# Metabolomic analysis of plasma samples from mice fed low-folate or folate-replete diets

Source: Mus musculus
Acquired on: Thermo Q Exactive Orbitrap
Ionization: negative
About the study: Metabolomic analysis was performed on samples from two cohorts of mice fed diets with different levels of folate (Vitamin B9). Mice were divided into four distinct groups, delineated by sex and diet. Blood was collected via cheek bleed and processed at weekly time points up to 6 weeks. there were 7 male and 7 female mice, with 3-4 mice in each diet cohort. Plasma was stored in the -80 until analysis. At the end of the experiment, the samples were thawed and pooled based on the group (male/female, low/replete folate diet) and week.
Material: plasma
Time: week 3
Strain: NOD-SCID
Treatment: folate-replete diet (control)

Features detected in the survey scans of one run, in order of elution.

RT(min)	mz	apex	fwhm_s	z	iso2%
18.02	150.963	6.5e4	12	-	-
18.04	134.973	2.9e5	20	-	-
18.04	188.933	2.2e5	18	-	-
18.04	314.919	1.7e5	20	-	-
18.04	167.961	1.4e5	20	-	-
18.04	686.781	1.4e5	20	-	-
18.06	838.062	2.5e5	28	-	-
18.06	122.963	2.2e5	14	-	-
18.06	303.910	1.7e5	15	-	-
18.06	114.936	8.4e4	62	-	-
18.06	168.962	7.8e4	8	-	-
18.08	950.692	1.4e5	29	-	-
18.08	99.006	6.9e4	23	-	-
18.08	95.025	5.9e4	12	-	-
18.08	142.051	3.5e4	19	-	-
18.10	102.990	1.1e5	6	-	-
18.10	838.397	8.2e4	9	-	-
18.10	186.972	5.2e4	11	-	-
18.12	696.775	7.6e4	11	-	-
18.14	873.716	7.7e4	13	-	-
18.14	206.047	6.8e4	19	-	-
18.14	145.099	4.2e4	8	-	-
18.16	944.027	6.4e4	5	-	-
18.16	246.930	5.7e4	10	-	-
18.16	790.076	5.3e4	7	-	-
18.16	140.966	3.3e4	15	-	-
18.18	860.387	7.8e4	8	-	-
18.18	125.900	6.1e4	8	-	-
18.18	134.986	4.8e4	13	-	-
18.20	156.944	8.1e4	19	-	-
18.20	803.073	6.3e4	6	-	-
18.20	860.721	5.2e4	11	-	-
18.20	854.727	4.1e4	8	-	-
18.22	868.059	7.3e4	5	-	-
18.22	878.711	4.1e4	11	-	-
18.24	604.811	9.3e4	10	-	-
18.24	763.762	8.9e4	8	-	-
18.24	730.774	8.3e4	11	-	-
18.24	797.414	8.1e4	7	-	-
18.24	889.722	7.2e4	8	-	-
18.24	836.742	6.5e4	9	-	-
18.24	890.049	5.0e4	8	-	-
18.24	869.725	4.5e4	7	-	-
18.24	731.275	3.5e4	5	-	-
18.26	318.923	3.7e5	14	-	-
18.26	359.896	1.9e5	8	-	-
18.26	808.757	1.6e5	10	-	-
18.26	710.778	1.0e5	9	-	-
18.26	914.722	1.0e5	8	-	-
18.26	783.757	9.2e4	11	3	-
18.26	677.793	8.2e4	8	-	-
18.26	551.828	8.2e4	8	-	-
18.26	624.808	8.1e4	12	-	-
18.26	657.794	8.0e4	11	-	-
18.26	693.766	7.7e4	10	-	-
18.26	762.094	4.6e4	7	-	-
18.26	775.770	4.1e4	7	-	-
18.26	794.732	3.6e4	5	-	-
18.26	759.411	3.5e4	7	-	-
18.28	116.960	3.2e5	5	-	-
18.28	392.882	2.0e5	11	-	-
18.28	408.856	1.8e5	10	-	-
18.28	424.887	1.8e5	13	-	-
18.28	339.900	1.7e5	11	-	-
18.28	252.951	1.7e5	12	-	-
18.28	286.917	8.2e4	12	-	-
18.28	296.941	7.9e4	13	-	-
18.28	779.735	7.5e4	10	-	-
18.28	746.748	7.3e4	10	-	-
18.28	816.742	6.6e4	11	-	-
18.28	852.715	6.5e4	12	-	-
18.28	211.958	6.4e4	14	-	-
18.28	571.825	6.4e4	8	-	-
18.28	799.731	6.1e4	7	-	-
18.28	518.842	5.8e4	6	-	-
18.28	543.841	4.4e4	8	-	-
18.28	942.704	3.3e4	8	-	-
18.30	384.895	3.6e5	13	1	-
18.30	278.930	3.3e5	14	-	-
18.30	355.874	1.4e5	8	-	-
18.30	596.824	1.4e5	10	-	-
18.30	490.859	1.1e5	13	-	-
18.30	116.929	9.5e4	23	-	-
18.30	530.851	8.7e4	11	-	-
18.30	640.783	8.1e4	7	-	-
18.30	946.671	7.0e4	10	-	-
18.30	620.787	6.9e4	8	1	-
18.30	702.791	6.4e4	8	-	-
18.30	194.906	5.6e4	13	-	-
18.30	351.909	5.2e4	7	-	-
18.30	461.838	4.5e4	10	-	-
18.30	445.864	4.0e4	11	-	-
18.32	456.835	2.3e5	12	-	-
18.32	522.807	1.6e5	11	-	-
18.32	628.774	1.6e5	10	-	-
18.32	375.870	1.3e5	7	-	-
18.32	840.706	1.3e5	8	-	-
18.32	734.738	1.0e5	10	-	-
18.32	562.801	9.8e4	13	-	-
18.32	726.750	7.2e4	6	-	-
